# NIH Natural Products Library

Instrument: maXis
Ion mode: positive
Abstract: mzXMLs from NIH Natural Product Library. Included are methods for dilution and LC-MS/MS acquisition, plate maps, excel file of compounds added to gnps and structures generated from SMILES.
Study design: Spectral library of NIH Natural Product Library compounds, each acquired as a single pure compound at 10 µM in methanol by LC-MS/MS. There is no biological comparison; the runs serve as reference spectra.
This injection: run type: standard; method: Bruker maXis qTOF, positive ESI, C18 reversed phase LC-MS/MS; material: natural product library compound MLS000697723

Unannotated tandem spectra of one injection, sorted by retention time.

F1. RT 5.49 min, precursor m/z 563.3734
Peak m/z: 563.378 561.423 533.274 209.082 433.471 436.985 151.968 424.932 461.825 561.359 156.942 415.171 418.055 260.118
relative abundance: 100.0 53.2 46.8 45.8 44.7 43.6 41.5 35.1 34.0 30.9 28.7 26.6 23.4 5.3

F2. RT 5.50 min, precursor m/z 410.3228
Peak m/z: 410.324 121.067 229.080 173.044 274.938 158.930 371.170 369.074 326.929
relative abundance: 100.0 44.7 44.7 37.5 35.7 33.9 30.3 25.9 22.3

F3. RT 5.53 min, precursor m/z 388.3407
Peak m/z: 95.085 301.898 133.098 130.986 108.087 164.149 253.905 328.980 109.101 214.184 335.295 163.146 119.089 155.132 162.978 229.981 126.129 175.144 189.123 173.049 236.884 191.920
relative abundance: 100.0 51.9 49.0 48.1 44.2 44.2 44.2 43.3 40.4 39.4 39.4 38.5 37.5 35.6 34.6 34.6 33.6 31.7 31.7 29.8 23.1 21.2

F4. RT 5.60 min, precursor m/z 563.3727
Peak m/z: 563.379 337.087 494.992 278.056 292.908 337.116 561.372 402.845 269.134 296.877 346.855 343.136 433.467 372.815 473.281 296.925 419.839 555.695 267.031
relative abundance: 100.0 43.6 41.0 40.2 39.3 39.3 37.6 35.0 33.3 32.5 29.9 28.2 28.2 24.8 23.1 22.2 20.5 18.8 4.3

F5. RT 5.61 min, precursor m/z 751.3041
Peak m/z: 437.198 337.103 338.111 523.920 175.031 107.969 304.108 403.089 543.916 585.039 439.203 195.101 448.812 617.145 405.097 711.369 316.112 335.215 460.239 520.809 346.884 413.347
relative abundance: 100.0 51.8 39.6 22.1 20.7 19.8 19.4 19.4 19.4 18.9 17.6 17.1 17.1 16.7 16.2 16.2 15.3 15.3 15.3 15.3 14.9 14.9

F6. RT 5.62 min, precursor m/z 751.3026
Peak m/z: 437.191 438.190 337.108 250.296 151.068 325.882 504.804 106.956 286.849 245.115 516.077 709.369 151.000 487.194 709.383 133.066 288.903 574.057 503.856 133.987 303.130 528.865
relative abundance: 100.0 45.7 36.3 22.9 20.4 20.0 18.8 18.0 17.6 16.7 16.3 15.9 15.5 15.5 15.5 15.1 15.1 15.1 14.7 13.5 13.5 13.5

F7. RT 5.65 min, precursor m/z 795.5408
Peak m/z: 795.542 580.761 692.366 516.195 520.105 530.235 429.114 604.782 707.150 183.961 371.168 726.048 301.217 557.761 612.767 665.252 413.849 562.108 783.339 323.168 468.797 764.244
relative abundance: 100.0 30.6 30.0 28.8 28.8 28.1 25.6 25.6 25.6 25.0 25.0 25.0 23.1 23.1 21.9 21.3 20.0 20.0 20.0 19.4 19.4 19.4

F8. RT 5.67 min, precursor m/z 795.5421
Peak m/z: 795.538 743.305 323.159 700.017 565.146 371.141 670.632 675.698 677.432 732.012 207.181 313.086 437.201 441.154 161.017 527.264 388.902 175.948 760.688 792.658 698.917 432.050
relative abundance: 100.0 13.7 12.6 12.1 11.8 11.0 11.0 10.5 10.2 10.2 9.4 9.1 9.1 9.1 8.9 8.9 8.6 8.3 8.3 8.1 7.8 7.5

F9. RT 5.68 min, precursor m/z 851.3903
Peak m/z: 437.202 260.021 563.085 789.170 186.814 303.109 438.282 107.961 335.156 723.764 438.187 314.945 565.132 309.967 438.216 735.177 246.057 531.074 791.039 657.706 642.725 295.148
relative abundance: 100.0 69.9 47.3 47.3 43.0 43.0 43.0 41.9 40.9 39.8 38.7 36.5 36.5 35.5 35.5 35.5 34.4 34.4 34.4 33.3 32.3 30.1

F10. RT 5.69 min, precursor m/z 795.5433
Peak m/z: 795.541 323.179 372.169 436.194 744.456 750.180 193.107 445.017 667.400 588.100 598.714 144.931 518.690 621.246 666.880 621.936 393.224 435.188 436.061 466.980 216.913 313.992
relative abundance: 100.0 9.6 8.7 7.4 7.2 7.2 7.1 6.9 6.9 6.8 6.5 6.3 6.3 6.2 6.2 5.7 5.6 5.6 5.4 5.4 5.3 5.3

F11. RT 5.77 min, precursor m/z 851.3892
Peak m/z: 437.194 435.185 437.244 270.934 433.517 433.049 438.054 315.129 158.966 264.923 542.798 543.963 290.920 436.731 498.782 400.903 244.978 438.198 581.258 609.123 281.131 173.988
relative abundance: 100.0 27.3 26.0 25.1 23.3 22.9 21.5 20.2 19.3 19.3 18.8 18.8 17.9 17.9 17.5 17.0 16.6 16.6 16.6 16.6 16.1 15.7

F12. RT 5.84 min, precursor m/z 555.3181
Peak m/z: 289.157 522.801 158.968 473.255 207.967 366.882 451.943 291.164 177.036 323.165 169.051 117.097 385.167 406.850 233.101 205.823 465.270 353.286 471.149 124.968 109.068 291.191
relative abundance: 100.0 42.4 38.2 33.3 31.9 30.6 30.6 29.9 29.2 28.5 27.1 26.4 24.3 24.3 22.2 18.1 18.1 17.4 16.7 13.9 11.8 9.7

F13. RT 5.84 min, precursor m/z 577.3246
Peak m/z: 255.109 311.165 343.125 128.948 149.072 205.129 224.939 289.164 244.925 255.226 357.146 290.176 233.095 282.274 324.877 154.177 371.153 442.954 371.893 459.100 433.144 575.289
relative abundance: 100.0 90.4 86.6 80.8 77.0 77.0 77.0 77.0 69.2 69.2 61.5 59.6 57.7 55.8 53.9 52.0 50.0 46.2 44.2 40.4 38.5 28.9

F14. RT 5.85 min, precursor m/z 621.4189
Peak m/z: 621.414 452.226 265.866 345.122 353.189 503.303 280.888 522.150 115.077 414.230 282.929 555.165 189.071 289.147 574.373 371.180 457.179 331.218 340.141 534.171 601.039 203.056
relative abundance: 100.0 16.5 16.1 16.1 16.1 16.1 15.8 15.4 15.1 15.1 14.0 14.0 13.0 13.0 12.6 12.3 12.3 11.9 11.9 11.9 11.9 11.6

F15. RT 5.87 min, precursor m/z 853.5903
Peak m/z: 853.578 216.930 407.163 476.074 545.249 565.142 511.967 690.388 317.182 788.098 843.685 528.930 177.152 469.948 383.131 286.957 547.822 719.360 745.059 337.094 458.819 851.060
relative abundance: 100.0 35.3 30.1 29.5 26.9 26.9 26.3 25.6 25.0 25.0 24.4 23.7 23.1 23.1 21.8 21.2 19.9 19.9 19.9 18.6 18.6 18.6

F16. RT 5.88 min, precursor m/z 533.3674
Peak m/z: 533.367 172.003 515.490 348.068 262.979 502.946 399.223 524.217 378.184 456.826 442.263 107.963 188.063 363.106 286.183 357.078 236.003 374.851 268.189 449.053 372.888 505.176
relative abundance: 100.0 19.2 17.9 16.7 16.2 15.4 15.0 15.0 14.1 14.1 13.7 13.2 13.2 12.8 12.4 12.4 11.5 11.5 11.1 11.1 10.7 10.7

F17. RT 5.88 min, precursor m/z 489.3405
Peak m/z: 489.339 319.206 345.241 263.994 321.107 391.226 417.038 322.200 365.150 384.855 472.818 261.185 351.388 383.852 159.136 267.931 301.041 421.962 419.162 305.050 131.999 283.841
relative abundance: 100.0 18.0 17.2 16.7 16.7 15.9 15.9 15.5 15.5 15.1 15.1 13.4 13.4 13.4 13.0 13.0 11.7 11.7 10.9 8.4 6.3 4.6

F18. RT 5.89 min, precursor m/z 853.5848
Peak m/z: 853.581 604.053 222.922 304.900 488.848 786.111 306.187 364.948 388.169 204.050 460.107 551.135 700.345 716.108 292.895 401.006 534.727 246.898 338.843 350.963 371.154 473.147
relative abundance: 100.0 22.8 21.4 20.0 20.0 20.0 19.1 18.6 18.6 18.1 18.1 18.1 18.1 17.2 16.7 16.7 16.3 15.8 15.8 15.8 15.8 15.8

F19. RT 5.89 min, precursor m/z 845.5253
Peak m/z: 845.523 332.938 362.113 321.132 714.660 567.321 195.947 240.152 344.853 506.922 621.420 737.435 155.068 534.861 715.847 581.646 595.125 687.693 268.104 459.173 226.955 478.187
relative abundance: 100.0 34.4 32.4 30.5 30.5 29.2 28.5 26.5 26.5 25.8 25.8 24.5 23.8 23.8 23.8 23.2 23.2 23.2 22.5 21.9 21.2 19.9

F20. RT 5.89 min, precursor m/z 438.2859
Peak m/z: 246.045 122.883 438.287 291.181 290.947 417.156 237.056 133.064 373.142 348.135 274.952 336.138 273.916
relative abundance: 100.0 97.7 95.5 93.2 88.6 88.6 77.3 75.0 65.9 59.1 45.5 36.4 29.5

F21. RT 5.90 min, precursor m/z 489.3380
Peak m/z: 489.335 365.144 289.120 185.034 239.147 129.994 295.959 222.020 242.923 363.144 267.212 367.138 386.117 415.272 433.248 101.072 401.150 235.041 244.900 348.938 351.101 487.345
relative abundance: 100.0 58.0 42.8 38.9 38.1 36.5 36.5 33.3 33.3 31.7 31.0 30.2 30.2 30.2 27.8 26.2 26.2 24.6 23.8 23.8 23.8 23.8

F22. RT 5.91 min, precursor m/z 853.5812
Peak m/z: 853.584 724.767 243.954 220.927 357.151 608.695 580.246 643.766 603.188 605.841 96.045 459.979 569.110 798.762 482.986 553.816 301.203 488.896 625.665 280.934 809.316 444.841
relative abundance: 100.0 28.6 24.9 23.2 23.2 23.2 22.7 22.2 21.1 21.1 20.5 20.0 20.0 20.0 18.9 18.4 17.8 17.3 17.3 16.8 16.8 16.2

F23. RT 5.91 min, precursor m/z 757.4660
Peak m/z: 757.474 227.132 200.095 357.150 370.241 269.207 203.082 473.022 435.226 519.752 156.949 242.096 574.034 295.921 259.116 654.155 680.566 745.745 551.308 745.359 288.913 217.086
relative abundance: 100.0 22.4 20.3 19.5 19.1 18.3 17.8 17.8 17.0 17.0 16.6 16.6 16.6 16.2 15.8 15.8 15.8 15.8 15.4 14.5 13.7 13.3

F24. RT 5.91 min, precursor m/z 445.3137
Peak m/z: 445.317 133.023 199.100 285.073 365.119 429.317 443.340 192.014 210.940 401.162 419.187 124.112 198.993 217.089 211.819 374.134 385.140 152.845 309.985 216.073 414.066
relative abundance: 100.0 20.3 19.3 19.3 18.8 18.8 18.8 18.4 17.4 16.9 16.9 16.4 16.4 15.5 12.6 9.7 9.7 8.7 8.2 4.8 2.4

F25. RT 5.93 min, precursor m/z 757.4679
Peak m/z: 757.462 347.185 464.807 579.991 536.054 454.807 257.135 408.179 495.781 514.190 422.879 480.802 129.985 216.099 495.954 481.758 565.776 465.502 271.153 232.108 371.161 479.236
relative abundance: 100.0 24.6 23.4 23.0 21.9 19.9 19.1 18.8 18.8 18.4 16.8 16.8 16.4 16.4 16.4 15.6 15.6 14.8 14.5 14.1 14.1 14.1

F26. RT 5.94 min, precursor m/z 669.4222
Peak m/z: 669.420 155.070 232.099 271.149 315.179 445.437 227.120 633.761 348.347 567.966 378.865 199.088 419.221 666.403 581.661 452.230 499.965 95.018 393.481 408.168 512.156 134.991
relative abundance: 100.0 10.5 7.2 7.2 6.4 6.1 6.0 5.9 5.6 5.6 5.5 5.3 5.2 5.2 5.0 4.9 4.9 4.8 4.8 4.8 4.8 4.6

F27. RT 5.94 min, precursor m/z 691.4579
Peak m/z: 407.186 588.878 132.984 209.065 439.113 135.076 234.181 365.157 222.899 524.103 243.936 309.981 508.012 309.162 164.918 422.188 435.189 307.237 382.940 318.996 408.200 569.722
relative abundance: 100.0 48.0 46.1 43.1 43.1 38.2 38.2 37.3 36.3 36.3 35.3 35.3 35.3 34.3 33.3 33.3 32.3 29.4 29.4 26.5 25.5 24.5

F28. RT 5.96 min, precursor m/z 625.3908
Peak m/z: 625.392 407.186 257.160 141.054 369.139 227.139 183.106 421.211 171.057 199.095 165.091 215.085 259.114 359.214 453.179 535.841 227.127 413.267 478.740 622.417 381.201 206.843
relative abundance: 100.0 6.0 5.6 5.4 5.2 4.9 4.7 4.7 4.5 4.5 4.2 4.2 4.2 4.2 4.0 4.0 3.9 3.9 3.9 3.9 3.8 3.7

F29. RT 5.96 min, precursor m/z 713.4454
Peak m/z: 713.448 407.189 365.138 239.043 416.835 379.831 392.889 426.805 467.161 450.835 337.157 199.086 291.191 329.121 508.290 584.622 246.889 376.189 656.040 365.941 425.913 228.821
relative abundance: 100.0 35.7 28.6 26.0 24.0 22.4 22.4 21.9 21.4 20.9 20.4 19.9 19.9 19.9 19.9 19.9 18.9 18.9 18.4 17.3 17.3 16.3

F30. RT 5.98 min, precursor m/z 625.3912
Peak m/z: 625.390 138.033 443.218 218.078 483.577 181.121 199.100 139.075 621.217 347.178 391.197 375.197 354.061 271.153 371.165 528.349 239.027 345.134 623.412 189.055 255.106 564.338
relative abundance: 100.0 8.7 8.1 7.6 7.4 7.1 7.1 7.0 6.8 6.7 6.7 6.5 6.4 6.2 6.2 6.1 6.0 5.8 5.8 5.7 5.7 5.7

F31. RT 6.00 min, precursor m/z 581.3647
Peak m/z: 581.367 325.757 155.064 347.164 469.242 232.940 243.133 199.097 280.881 194.116 200.095 521.001 526.206 261.130 331.172 374.166 452.714 220.945 224.068 259.124 566.118 330.958
relative abundance: 100.0 11.7 11.1 9.6 9.6 9.2 9.0 8.8 8.8 8.5 8.5 8.3 8.3 8.1 8.1 8.1 8.1 7.9 7.9 7.9 7.9 7.7

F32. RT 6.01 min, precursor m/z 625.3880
Peak m/z: 625.395 529.169 199.097 471.932 267.147 566.142 411.170 554.280 569.338 230.928 539.336 605.087 304.897 532.847 161.172 226.953 432.830 623.382 281.168 372.174 194.998 319.025
relative abundance: 100.0 66.2 62.4 62.4 61.0 59.7 55.9 55.9 55.9 53.2 52.0 52.0 50.6 50.6 49.3 49.3 49.3 49.3 46.8 46.8 44.2 44.2

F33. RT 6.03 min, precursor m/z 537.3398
Peak m/z: 537.341 127.034 405.275 218.073 111.043 329.147 491.188 200.845 326.239 189.028 215.091 236.970 318.183 129.077 433.128 446.754 253.202 271.147 107.969 371.180 125.057 289.147
relative abundance: 100.0 30.3 17.3 16.3 15.3 15.3 15.0 14.3 14.0 13.4 13.0 13.0 12.7 12.4 12.4 12.4 12.1 12.1 11.7 11.4 11.1 11.1

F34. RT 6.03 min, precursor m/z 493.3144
Peak m/z: 493.313 171.062 216.149 179.150 196.991 155.071 156.073 307.199 236.872 367.146 208.022 259.114 365.124 127.032 211.081 383.252 143.056 313.718 433.136 220.930 357.158 313.140
relative abundance: 100.0 22.2 11.3 11.1 10.9 10.3 9.9 9.7 9.1 9.1 8.7 8.5 8.5 8.3 8.3 8.3 8.1 8.1 8.1 7.9 7.9 7.7

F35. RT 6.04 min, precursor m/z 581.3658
Peak m/z: 581.367 405.114 380.856 228.165 383.205 480.248 372.166 213.009 365.158 499.040 370.130 406.185 537.129 359.215 314.798 333.185 361.883 445.501 451.304 402.167 576.427 437.193
relative abundance: 100.0 63.1 46.3 45.3 44.2 44.2 43.2 42.1 40.0 38.9 37.9 36.8 36.8 35.8 33.7 33.7 32.6 32.6 31.6 30.5 30.5 29.5

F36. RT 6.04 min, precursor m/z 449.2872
Peak m/z: 449.289 215.097 121.096 156.078 346.229 291.015 326.836 426.234 351.154 111.041 171.068 176.010 349.050 353.167 337.171 419.175 210.024 230.072 338.170 250.054 336.142 423.145
relative abundance: 100.0 25.4 22.8 21.5 20.6 18.4 17.5 17.5 17.1 16.7 16.7 16.7 16.7 16.2 15.8 15.4 14.9 14.9 14.9 14.0 14.0 14.0

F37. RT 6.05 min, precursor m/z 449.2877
Peak m/z: 449.290 243.122 369.150 354.845 263.991 156.081 423.170 110.947 241.988 387.172 419.176 438.172 188.068 371.158 402.148 235.087 265.873 447.284 199.887 218.076 391.207 294.048
relative abundance: 100.0 40.8 34.5 31.9 31.4 30.9 28.8 28.3 28.3 27.8 27.8 25.7 25.1 24.1 24.1 23.6 22.5 22.5 22.0 22.0 22.0 20.9

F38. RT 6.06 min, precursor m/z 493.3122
Peak m/z: 132.047 159.122 236.013 437.184 385.129 346.952 246.230 237.017 333.214 409.151 447.162 447.238 246.086 157.994 446.169 171.065 371.134 405.156 423.174 439.193 475.411 357.148
relative abundance: 100.0 96.2 96.2 84.9 81.1 79.2 75.5 71.7 71.7 71.7 67.9 67.9 62.2 60.4 60.4 58.5 58.5 58.5 58.5 49.0 49.0 47.2

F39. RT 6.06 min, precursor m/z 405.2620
Peak m/z: 405.260 105.038 226.749 328.151 231.975 133.065 183.055 375.970 380.072 341.248 284.267 403.350 287.832 373.862 280.845 292.126 112.971 179.148
relative abundance: 100.0 50.9 50.0 48.2 43.6 40.9 38.2 34.5 30.0 28.2 26.4 26.4 24.5 17.3 16.4 13.6 8.2 4.5

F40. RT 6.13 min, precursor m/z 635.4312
Peak m/z: 635.437 360.151 158.963 365.150 263.128 516.766 544.455 594.315 557.207 163.110 243.131 247.925 308.840 311.301 327.224 488.457 358.144 627.423 415.211 421.231 456.133 419.191
relative abundance: 100.0 22.7 20.3 19.9 18.0 18.0 18.0 17.6 16.0 15.6 15.6 15.2 14.5 13.7 13.7 13.7 13.3 12.9 12.5 12.5 12.1 11.7

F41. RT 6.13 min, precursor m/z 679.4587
Peak m/z: 679.456 371.158 523.907 230.924 377.043 272.880 353.990 355.152 356.173 677.434 659.404 503.098 512.103 677.372 429.078 616.424 673.280 353.178 365.112 594.718 491.333 471.054
relative abundance: 100.0 44.3 40.2 36.1 35.3 33.6 33.6 32.8 29.5 29.5 26.2 25.4 25.4 25.4 24.6 23.8 22.1 21.3 21.3 21.3 20.5 19.7

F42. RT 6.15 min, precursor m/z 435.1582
Peak m/z: 335.175 389.178 307.240 136.929 319.063 227.985 378.130 371.172 303.023 341.192 302.019 255.055 301.228 279.212 116.055
relative abundance: 100.0 81.1 77.6 74.1 74.1 70.7 60.4 58.6 55.2 55.2 51.7 50.0 50.0 29.3 19.0

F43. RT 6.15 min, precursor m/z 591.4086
Peak m/z: 591.407 589.149 359.229 137.101 319.220 485.049 548.102 420.182 545.380 133.985 352.834 353.350 443.147 455.168 350.863 587.262 315.900 419.187 371.165 433.012 510.087 420.806
relative abundance: 100.0 15.6 14.7 12.1 11.4 11.4 11.4 11.1 11.1 10.7 10.7 10.4 10.1 9.8 9.1 9.1 8.5 7.8 7.2 7.2 4.2 1.6

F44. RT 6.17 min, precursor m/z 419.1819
Peak m/z: 419.178 221.051 219.093 222.040 227.129 326.307 353.167 193.074 146.979 171.145 220.049 317.054 149.059 112.046
relative abundance: 100.0 52.3 50.0 45.5 44.3 44.3 40.9 39.8 38.6 37.5 36.4 34.1 28.4 5.7

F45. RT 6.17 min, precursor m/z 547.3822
Peak m/z: 547.380 391.123 111.039 317.072 545.263 237.209 482.837 381.213 536.307 122.900 191.096 372.170 353.949 489.151 429.304 405.158 314.900 187.032 420.165 544.348 374.146 439.914
relative abundance: 100.0 27.9 26.0 23.1 22.6 21.2 20.7 20.2 18.8 17.8 17.3 16.3 15.9 15.9 15.4 14.9 13.9 13.5 13.0 12.0 10.6 10.6

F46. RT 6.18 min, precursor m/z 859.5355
Peak m/z: 859.546 431.865 671.066 449.213 407.284 371.155 411.181 644.796 299.131 374.161 577.138 184.899 551.102 287.136 315.196 372.167 659.786 705.352 439.238 261.101 507.258 446.122
relative abundance: 100.0 20.0 19.2 18.7 18.3 17.4 17.4 17.4 17.0 16.2 16.2 15.7 15.3 14.9 14.9 14.9 14.9 14.9 14.5 14.0 14.0 13.6

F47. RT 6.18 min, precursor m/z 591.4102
Peak m/z: 591.411 371.170 233.107 173.898 135.009 268.916 255.020 372.164 392.057 405.122 221.036 270.891 422.294 440.966 501.118 589.356 217.095 357.127 565.246 248.875 353.256 319.835
relative abundance: 100.0 59.5 55.2 51.7 46.6 46.6 44.0 40.5 40.5 40.5 38.8 38.8 38.8 37.9 37.1 35.4 34.5 34.5 34.5 33.6 30.2 28.4

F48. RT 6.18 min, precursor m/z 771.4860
Peak m/z: 771.484 357.146 259.117 233.080 358.147 398.141 437.254 663.354 745.771 395.263 226.953 372.150 424.214 439.142 322.897 394.346 751.304 215.123 483.179 569.119 311.891 321.239
relative abundance: 100.0 32.4 24.4 22.4 20.8 20.8 19.2 18.4 18.4 17.6 17.2 16.8 16.4 16.4 16.0 14.8 14.8 14.0 14.0 14.0 13.6 13.6

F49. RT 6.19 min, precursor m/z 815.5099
Peak m/z: 815.510 371.159 641.128 130.995 660.580 362.940 440.173 375.213 463.255 536.063 661.690 390.294 729.407 773.373 636.148 129.992 315.190 736.869 640.815 773.600 387.147 458.870
relative abundance: 100.0 30.7 24.6 18.8 18.8 18.4 17.6 17.2 16.4 16.4 16.0 15.6 15.2 15.2 14.8 14.3 14.3 13.9 13.5 13.5 13.1 13.1

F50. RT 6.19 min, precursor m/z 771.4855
Peak m/z: 771.489 523.290 185.083 127.038 461.958 107.963 706.321 548.079 226.962 375.198 276.042 128.951 424.104 604.323 533.192 647.104 747.007 214.968 259.156 271.163 220.939 240.911
relative abundance: 100.0 21.8 19.4 17.7 17.7 16.9 16.9 16.5 16.1 16.1 15.7 15.3 14.9 14.9 13.7 13.7 13.3 12.9 12.9 12.9 12.5 12.1

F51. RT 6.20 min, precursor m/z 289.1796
Peak m/z: 147.044 165.051 230.084 138.058 180.089 119.048 261.140 161.915 201.862 121.877 157.067 245.259 149.099
relative abundance: 100.0 88.6 40.9 40.2 37.1 34.8 34.1 31.8 29.5 23.5 20.5 18.2 15.1

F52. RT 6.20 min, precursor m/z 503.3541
Peak m/z: 503.360 215.088 204.016 259.002 184.991 501.377 228.007 282.967 331.175 353.062 419.155 448.290 218.061 440.144 347.323 371.226 369.032 383.151 227.186 158.968 301.155 357.135
relative abundance: 100.0 39.3 30.7 29.4 28.2 26.4 25.8 25.8 25.1 25.1 24.5 24.5 23.3 22.7 22.1 21.5 20.3 20.3 19.6 19.0 19.0 19.0

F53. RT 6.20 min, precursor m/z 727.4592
Peak m/z: 727.457 339.969 337.277 138.911 158.936 171.093 260.118 357.162 287.129 227.123 370.866 504.229 331.222 356.150 389.174 457.750 160.077 293.168 682.567 331.161 657.371 337.102
relative abundance: 100.0 19.0 16.5 15.8 15.2 15.2 15.2 15.2 14.8 13.2 12.9 12.9 12.6 12.6 12.6 12.6 12.3 12.3 12.3 11.9 11.9 11.6

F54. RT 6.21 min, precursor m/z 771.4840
Peak m/z: 771.489 275.151 271.148 371.170 685.382 435.210 183.102 126.070 176.060 215.093 229.114 243.135 747.477 107.963 141.057 569.183 289.128 301.166 371.707 170.096 134.022 200.104
relative abundance: 100.0 11.4 10.6 10.4 9.7 9.3 8.2 8.1 7.6 7.5 7.5 7.5 7.5 6.9 6.9 6.8 6.7 6.5 6.2 6.1 6.0 6.0

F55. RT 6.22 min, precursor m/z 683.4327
Peak m/z: 683.438 198.225 255.231 199.103 172.061 331.176 597.345 676.069 435.207 341.190 438.272 371.161 173.128 155.071 214.115 612.342 614.254 680.283 183.096 287.141 313.159 339.182
relative abundance: 100.0 13.7 12.3 11.4 11.1 11.1 11.1 10.9 10.2 10.0 10.0 9.5 9.2 9.0 9.0 9.0 8.5 8.5 8.3 8.3 8.1 8.1

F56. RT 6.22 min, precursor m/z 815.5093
Peak m/z: 815.513 285.999 795.607 97.096 371.165 604.785 193.080 372.164 663.332 216.926 551.301 147.045 592.247 135.003 463.248 619.088 562.177 226.937 373.174 456.857 750.314 270.974
relative abundance: 100.0 28.3 27.8 27.3 25.4 21.0 20.0 20.0 20.0 18.5 18.5 18.1 18.1 17.1 16.6 16.6 16.1 15.6 14.6 14.6 14.6 13.2

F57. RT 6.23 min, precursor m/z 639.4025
Peak m/z: 639.403 346.234 271.151 214.115 148.002 508.090 229.976 257.129 111.050 586.312 259.112 287.148 385.184 577.370 608.344 286.942 186.090 384.774 462.456 491.273 371.166 513.244
relative abundance: 100.0 29.0 28.5 27.5 25.4 24.4 22.8 22.8 22.3 21.8 20.7 20.2 19.2 18.7 18.7 17.6 17.1 17.1 16.6 16.6 15.0 15.0

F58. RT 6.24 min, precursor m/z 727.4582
Peak m/z: 727.464 641.358 199.090 215.093 347.178 463.245 103.045 375.205 391.195 602.320 371.167 243.116 285.114 427.271 546.771 639.734 129.983 507.267 533.358 186.089 216.093 217.098
relative abundance: 100.0 4.8 4.5 4.2 4.0 4.0 3.5 3.4 3.2 3.2 3.1 3.1 3.1 3.1 3.1 3.1 3.0 3.0 3.0 2.9 2.8 2.8

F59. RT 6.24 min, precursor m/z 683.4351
Peak m/z: 683.434 597.310 331.177 171.029 287.161 199.100 391.197 321.893 536.115 281.182 625.347 200.111 529.124 318.165 243.123 450.726 578.158 156.076 303.145 371.173 227.124 240.912
relative abundance: 100.0 11.9 6.6 6.4 5.7 5.4 5.1 5.0 5.0 4.7 4.7 4.6 4.6 4.5 4.4 4.4 4.4 4.3 4.3 4.3 4.2 4.2

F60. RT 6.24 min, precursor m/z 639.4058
Peak m/z: 639.412 553.312 554.321 141.049 215.086 371.163 375.206 637.345 371.192 135.007 155.069 154.979 232.097 309.177 604.349 200.102 258.884 539.295 567.336 243.121 363.187 578.987
relative abundance: 100.0 19.9 16.2 14.7 14.5 14.5 12.2 10.5 9.2 8.8 8.6 8.5 8.5 8.3 8.3 7.9 7.9 7.9 7.7 7.5 7.5 7.5
